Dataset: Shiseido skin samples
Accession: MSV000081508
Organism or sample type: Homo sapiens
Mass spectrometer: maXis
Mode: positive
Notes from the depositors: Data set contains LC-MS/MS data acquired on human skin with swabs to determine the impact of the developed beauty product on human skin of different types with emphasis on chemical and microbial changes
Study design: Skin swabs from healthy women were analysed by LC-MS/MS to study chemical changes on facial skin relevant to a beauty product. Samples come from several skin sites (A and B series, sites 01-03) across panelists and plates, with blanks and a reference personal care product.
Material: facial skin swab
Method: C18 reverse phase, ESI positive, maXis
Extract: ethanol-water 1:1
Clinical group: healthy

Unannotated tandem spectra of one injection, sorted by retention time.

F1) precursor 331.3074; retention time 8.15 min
331.305|100% 143.096|22% 238.131|20% 153.166|18% 314.302|13% 329.244|13% 152.081|7%

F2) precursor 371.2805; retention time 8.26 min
311.294|100% 340.297|12% 174.904|10% 334.307|10% 311.343|10% 249.242|9% 239.154|9% 320.132|9% 285.977|8% 197.164|8% 347.998|8% 369.292|7% 327.206|6%

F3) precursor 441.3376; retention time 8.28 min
439.339|100% 441.334|99% 396.393|14% 223.167|11% 244.200|9% 304.268|9% 412.173|8% 323.147|8% 247.250|8% 210.162|8% 237.102|7% 371.976|7% 425.321|7% 351.825|6% 208.891|6%

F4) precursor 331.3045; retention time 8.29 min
331.306|100% 121.063|28% 131.100|21% 329.204|20% 95.020|19% 162.917|18% 249.063|17% 329.146|16% 173.952|16% 247.005|15% 295.278|15% 313.281|15% 295.134|14% 218.888|13% 116.060|13% 227.206|9% 187.159|7%

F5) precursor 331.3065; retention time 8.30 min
331.304|100% 293.892|23% 228.142|21% 131.089|20% 302.824|20% 77.005|17% 234.850|17% 286.802|15% 225.121|15% 284.819|14% 311.271|14% 327.825|13% 270.846|13% 157.846|8%

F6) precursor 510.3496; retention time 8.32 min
510.346|100% 177.111|11% 83.085|10% 373.225|8% 481.251|8% 306.178|7% 469.362|6% 111.018|6% 373.713|6% 134.091|6% 437.257|6% 113.134|6% 133.086|5% 282.282|5% 464.416|5% 155.180|5% 89.057|5% 221.142|5% 500.868|5% 427.297|5% 336.258|4% 124.084|4% 137.131|4% 492.342|4%

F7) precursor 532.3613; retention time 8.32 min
532.354|100% 530.375|20% 187.123|16% 528.985|13% 283.167|12% 529.378|11% 404.253|11% 229.002|10% 121.098|10% 530.338|10% 298.182|9% 247.245|8% 230.995|8% 425.355|8% 177.115|8% 391.216|7% 526.292|7% 469.392|7% 454.328|6% 530.265|6% 307.954|6% 480.716|6% 474.311|3%

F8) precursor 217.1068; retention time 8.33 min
217.109|100% 199.087|11% 174.104|11% 90.975|10% 176.116|9% 193.980|6%

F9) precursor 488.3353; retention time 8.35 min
488.336|100% 133.086|22% 265.165|17% 478.367|15% 372.937|13% 232.128|12% 369.018|12% 399.399|12% 113.135|12% 93.057|11% 399.278|11% 162.906|10% 351.696|9% 168.048|9% 177.113|9% 305.135|9% 127.150|8% 429.290|7% 373.309|7% 443.728|7% 267.800|6% 485.367|6% 208.212|6% 244.227|6% 485.852|6% 486.372|5%

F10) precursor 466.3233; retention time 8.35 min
466.323|100% 178.991|16% 391.091|16% 222.142|14% 285.241|13% 144.945|13% 437.232|12% 127.082|11% 97.064|11% 249.043|11% 219.204|10% 429.262|9% 464.523|9% 225.042|8% 461.918|8% 429.298|6% 460.135|6% 464.444|6% 159.153|5% 430.241|3% 464.760|3% 159.049|3% 85.098|3%

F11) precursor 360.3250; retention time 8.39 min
360.325|100% 359.207|10% 359.251|7% 360.712|3%

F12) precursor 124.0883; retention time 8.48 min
124.087|100% 83.060|4%
